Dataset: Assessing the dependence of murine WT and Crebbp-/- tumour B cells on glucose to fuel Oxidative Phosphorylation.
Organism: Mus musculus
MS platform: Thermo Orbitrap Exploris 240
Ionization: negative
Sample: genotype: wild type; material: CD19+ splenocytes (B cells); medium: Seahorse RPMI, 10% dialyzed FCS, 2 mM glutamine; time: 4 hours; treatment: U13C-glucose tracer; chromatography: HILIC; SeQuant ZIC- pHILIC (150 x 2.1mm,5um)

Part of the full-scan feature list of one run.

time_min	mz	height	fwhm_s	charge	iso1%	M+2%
14.90	394.851	1.1e5	17	-	-	-
14.90	244.906	9.7e4	22	-	-	-
14.90	483.947	6.0e4	13	-	-	-
14.90	352.894	5.9e4	19	-	-	-
14.90	426.838	3.7e4	7	-	-	-
14.92	418.866	5.0e4	12	-	-	-
14.92	611.956	4.8e4	10	-	-	-
14.92	527.973	4.0e4	11	-	-	-
14.92	368.872	3.7e4	12	-	-	-
14.92	240.950	3.5e4	13	-	-	-
14.92	373.856	3.1e4	6	-	-	-
14.93	291.895	1.7e5	10	-	-	-
14.93	370.872	1.5e5	11	-	-	-
14.93	436.844	1.4e5	9	-	-	-
14.93	434.843	1.1e5	11	-	-	-
14.93	417.975	1.0e5	16	-	-	-
14.93	416.842	9.8e4	10	-	-	-
14.93	330.880	8.5e4	17	-	-	-
14.93	304.901	8.2e4	17	-	-	-
14.93	323.883	6.9e4	11	-	-	-
14.93	589.911	6.7e4	10	-	-	-
14.93	523.940	4.7e4	9	-	-	-
14.93	320.874	3.4e4	11	-	-	-
14.93	352.863	3.2e4	8	-	-	-
14.95	364.873	1.9e5	8	-	-	-
14.95	117.929	1.5e5	5	-	-	-
14.95	372.893	9.9e4	9	-	-	-
14.95	350.870	9.0e4	13	-	-	-
14.95	303.903	8.5e4	10	-	-	-
14.95	500.815	7.9e4	8	-	-	-
14.95	456.834	6.1e4	7	-	-	-
14.95	458.826	6.0e4	9	-	-	-
14.95	258.909	5.1e4	8	-	-	-
14.95	522.806	4.6e4	7	-	-	-
14.95	250.920	4.3e4	8	-	-	-
14.95	628.770	4.2e4	6	-	-	-
14.95	383.878	3.6e4	4	-	-	-
14.95	629.904	3.6e4	8	-	-	-
14.95	840.699	3.5e4	4	-	-	-
14.96	311.891	2.0e5	8	-	-	-
14.96	344.877	1.9e5	9	-	-	-
14.96	397.859	1.6e5	8	-	-	-
14.96	396.861	1.4e5	7	-	-	-
14.96	384.876	1.0e5	6	-	-	-
14.96	120.972	8.8e4	41	-	-	-
14.96	409.867	7.9e4	7	-	-	-
14.96	470.837	7.9e4	7	-	-	-
14.96	333.898	7.9e4	7	-	-	-
14.96	399.870	7.8e4	8	-	-	-
14.96	336.889	7.6e4	8	-	-	-
14.96	389.870	7.5e4	7	-	-	-
14.96	462.849	7.3e4	7	-	-	-
14.96	670.755	6.9e4	8	-	-	-
14.96	564.791	6.7e4	9	-	-	-
14.96	373.885	6.5e4	8	-	-	-
14.96	673.766	6.2e4	7	-	-	-
14.96	495.834	6.0e4	7	-	-	-
14.96	478.858	5.7e4	8	-	-	-
14.96	375.869	5.7e4	8	-	-	-
14.96	331.894	5.0e4	8	-	-	-
14.96	210.081	3.4e4	11	-	-	-
14.96	566.805	3.1e4	4	-	-	-
14.98	376.865	1.6e5	7	-	-	-
14.98	450.841	1.5e5	9	-	-	-
14.98	408.855	1.4e5	6	-	-	-
14.98	449.843	1.3e5	7	-	-	-
14.98	417.855	1.3e5	8	-	-	-
14.98	556.806	1.3e5	7	-	-	-
14.98	641.776	1.2e5	7	-	-	-
14.98	523.820	1.2e5	7	-	-	-
14.98	588.794	1.2e5	7	-	-	-
14.98	503.824	1.1e5	8	-	-	-
14.98	515.831	9.3e4	9	-	-	-
14.98	548.817	8.8e4	7	-	-	-
14.98	118.918	8.2e4	4	-	-	-
14.98	356.885	8.1e4	8	-	-	-
14.98	538.820	7.8e4	8	-	-	-
14.98	442.853	7.4e4	7	-	-	-
14.98	429.847	6.8e4	7	-	-	-
14.98	661.772	6.6e4	7	-	-	-
14.98	355.872	6.6e4	8	-	-	-
14.98	485.838	6.3e4	9	-	-	-
14.98	438.865	5.9e4	8	-	-	-
14.98	577.803	5.2e4	12	-	-	-
14.98	621.796	4.8e4	7	-	-	-
14.98	606.780	4.6e4	7	-	-	-
14.98	860.701	4.6e4	6	-	-	-
14.98	640.779	3.9e4	8	-	-	-
15.00	195.906	2.4e5	8	-	-	-
15.00	768.735	9.0e4	5	-	-	-
15.00	419.866	7.8e4	6	-	-	-
15.00	576.802	7.8e4	8	-	-	-
15.00	694.758	7.8e4	8	-	-	-
15.00	630.785	6.8e4	7	-	-	-
15.00	482.829	6.1e4	7	-	-	-
15.00	366.884	6.0e4	7	-	-	-
15.00	644.784	6.0e4	7	-	-	-
15.00	767.740	5.2e4	4	-	-	-
15.00	608.790	4.7e4	13	-	-	-
15.00	567.801	4.7e4	6	-	-	-
15.00	726.747	4.5e4	7	-	-	-
15.00	412.886	4.5e4	8	-	-	-
15.00	439.863	3.8e4	6	-	-	-
15.00	773.402	3.5e4	6	-	-	-
15.01	91.022	6.1e5	20	-	-	-
15.01	609.788	1.0e5	7	-	-	-
15.01	505.834	9.2e4	11	-	-	-
15.01	558.817	9.0e4	6	-	-	-
15.01	629.784	7.8e4	7	-	-	-
15.01	555.807	7.7e4	7	-	-	-
15.01	452.852	7.5e4	13	-	-	-
15.01	682.767	6.8e4	7	-	-	-
15.01	568.813	5.9e4	7	-	-	-
15.01	620.783	5.5e4	7	-	-	-
15.01	664.781	5.5e4	11	-	-	-
15.01	735.749	5.4e4	6	-	-	-
15.01	765.408	4.6e4	6	-	-	-
15.01	702.758	3.7e4	6	-	-	-
15.01	737.418	3.5e4	4	-	-	-
15.01	103.040	3.2e4	18	-	-	-
15.03	662.771	9.4e4	9	-	-	-
15.03	71.014	9.0e4	40	-	-	-
15.03	788.734	8.4e4	6	-	-	-
15.03	716.756	8.1e4	7	1	47	-
15.03	715.753	7.6e4	10	-	-	-
15.03	822.720	7.3e4	9	-	-	-
15.03	800.725	7.3e4	6	-	-	-
15.03	591.803	6.3e4	8	-	-	-
15.03	841.714	5.9e4	6	-	-	-
15.03	747.740	5.1e4	6	-	-	-
15.03	611.799	5.1e4	6	-	-	-
15.03	693.762	3.5e4	6	-	-	-
15.04	73.030	4.9e5	25	-	-	-
15.04	98.967	1.0e5	514	-	-	-
15.04	821.717	5.5e4	8	-	-	-
15.06	96.988	4.1e5	5	-	-	-
15.06	714.754	5.4e4	11	-	-	-
15.06	697.766	4.1e4	6	-	-	-
15.07	825.060	1.8e5	18	-	-	-
15.07	803.403	1.7e5	7	-	-	-
15.09	838.056	4.9e5	21	-	-	-
15.09	79.863	8.8e4	7	-	-	-
15.09	708.772	7.6e4	5	-	-	-
15.09	674.779	7.4e4	5	-	-	-
15.09	710.117	5.8e4	5	-	-	-
15.09	87.020	5.3e4	99	-	-	-
15.09	130.087	4.6e4	14	-	-	-
15.10	833.743	1.7e5	14	-	-	-
15.10	782.076	1.3e5	21	-	-	-
15.10	817.732	1.0e5	5	-	-	-
15.10	788.422	8.9e4	14	-	-	-
15.10	811.736	5.7e4	5	-	-	-
15.10	76.198	5.7e4	10	-	-	-
15.10	747.089	5.6e4	7	-	-	-
15.10	787.399	4.5e4	9	-	-	-
15.12	877.707	5.2e5	21	-	-	-
15.12	242.948	2.7e5	5	-	-	-
15.12	228.923	2.6e5	11	-	-	-
15.12	817.398	2.3e5	18	-	-	-
15.12	746.755	2.3e5	19	-	-	-
15.12	162.955	2.0e5	6	-	-	-
15.12	860.380	1.7e5	5	-	-	-
15.12	792.240	1.7e5	18	-	-	-
15.12	825.394	1.4e5	18	-	-	-
15.12	661.448	1.1e5	10	-	-	-
15.12	227.948	9.8e4	12	-	-	-
15.12	761.254	8.4e4	5	-	-	-
15.12	851.402	8.0e4	5	-	-	-
15.12	782.411	7.4e4	5	-	-	-
15.12	853.054	7.2e4	5	-	-	-
15.12	82.085	6.4e4	18	-	-	-
15.13	400.849	2.0e5	5	-	-	-
15.13	648.118	1.8e5	21	-	-	-
15.13	334.882	1.8e5	5	-	-	-
15.13	181.009	1.7e5	15	-	-	-
15.13	795.416	1.6e5	10	-	-	-
15.13	844.077	1.4e5	4	-	-	-
15.13	768.082	1.3e5	12	-	-	-
15.13	689.451	1.1e5	16	-	-	-
15.13	814.236	8.5e4	5	-	-	-
15.13	73.726	8.4e4	11	-	-	-
15.15	176.976	5.6e5	8	-	-	-
15.15	873.377	3.9e5	20	-	-	-
15.15	613.298	3.6e5	21	-	-	-
15.15	162.956	3.1e5	9	-	-	-
15.15	696.776	3.0e5	18	-	-	-
15.15	789.738	2.5e5	15	-	-	-
15.15	855.725	2.4e5	17	-	-	-
15.15	683.774	2.0e5	21	-	-	-
15.15	739.428	1.7e5	19	-	-	-
15.15	790.072	1.5e5	15	-	-	-
15.15	732.427	1.3e5	10	3	81	-
15.15	873.712	1.3e5	14	-	-	-
15.15	773.433	1.1e5	11	-	-	-
15.15	352.862	1.0e5	7	-	-	-
15.15	83.724	1.0e5	5	-	-	-
15.15	81.015	7.4e4	9	-	-	-
15.15	166.962	5.1e4	6	-	-	-
15.16	295.405	5.1e5	10	-	-	-
15.16	707.770	4.1e5	22	-	-	-
